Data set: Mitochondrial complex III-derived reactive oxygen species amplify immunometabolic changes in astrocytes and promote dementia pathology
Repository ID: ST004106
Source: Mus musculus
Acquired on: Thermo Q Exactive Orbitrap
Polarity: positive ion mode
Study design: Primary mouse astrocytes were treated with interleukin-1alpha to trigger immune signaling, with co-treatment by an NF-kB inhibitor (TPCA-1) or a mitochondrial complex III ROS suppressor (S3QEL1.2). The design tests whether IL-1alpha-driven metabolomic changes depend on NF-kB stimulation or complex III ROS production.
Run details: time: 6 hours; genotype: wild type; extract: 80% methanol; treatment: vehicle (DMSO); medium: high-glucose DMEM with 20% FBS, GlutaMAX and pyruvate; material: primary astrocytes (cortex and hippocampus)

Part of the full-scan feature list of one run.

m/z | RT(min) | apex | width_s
98.983 | 9.84 | 1.9e5 | 9
683.727 | 9.84 | 1.9e5 | 8
131.547 | 9.84 | 1.5e5 | 8
451.481 | 9.84 | 1.5e5 | 9
405.634 | 9.84 | 1.5e5 | 11
602.716 | 9.86 | 4.5e5 | 11
526.238 | 9.86 | 3.7e5 | 8
474.666 | 9.86 | 3.5e5 | 9
854.304 | 9.86 | 3.3e5 | 11
342.097 | 9.86 | 3.1e5 | 15
146.165 | 9.86 | 2.9e5 | 79
668.239 | 9.86 | 2.8e5 | 8
568.684 | 9.86 | 2.7e5 | 14
646.281 | 9.86 | 2.5e5 | 7
631.741 | 9.86 | 2.5e5 | 11
772.314 | 9.86 | 1.8e5 | 5
389.345 | 9.86 | 1.7e5 | 18
825.785 | 9.86 | 1.7e5 | 5
163.129 | 9.86 | 7.4e4 | 16
658.740 | 9.86 | 7.0e4 | 13
458.124 | 9.86 | 6.3e4 | 8
131.673 | 9.86 | 5.3e4 | 8
530.190 | 9.88 | 2.4e5 | 11
794.796 | 9.88 | 2.1e5 | 5
446.158 | 9.88 | 1.7e5 | 7
100.563 | 9.88 | 1.4e5 | 6
802.270 | 9.88 | 7.8e4 | 12
72.803 | 9.88 | 7.6e4 | 8
925.343 | 9.90 | 4.1e5 | 9
410.630 | 9.90 | 1.5e5 | 14
670.238 | 9.90 | 1.3e5 | 8
542.231 | 9.92 | 4.8e5 | 8
249.155 | 9.92 | 4.4e5 | 13
457.624 | 9.92 | 2.6e5 | 9
190.129 | 9.92 | 1.9e5 | 8
531.691 | 9.92 | 1.6e5 | 7
118.088 | 9.92 | 7.7e4 | 5
596.715 | 9.94 | 3.8e5 | 6
345.620 | 9.94 | 3.0e5 | 7
913.341 | 9.94 | 2.9e5 | 7
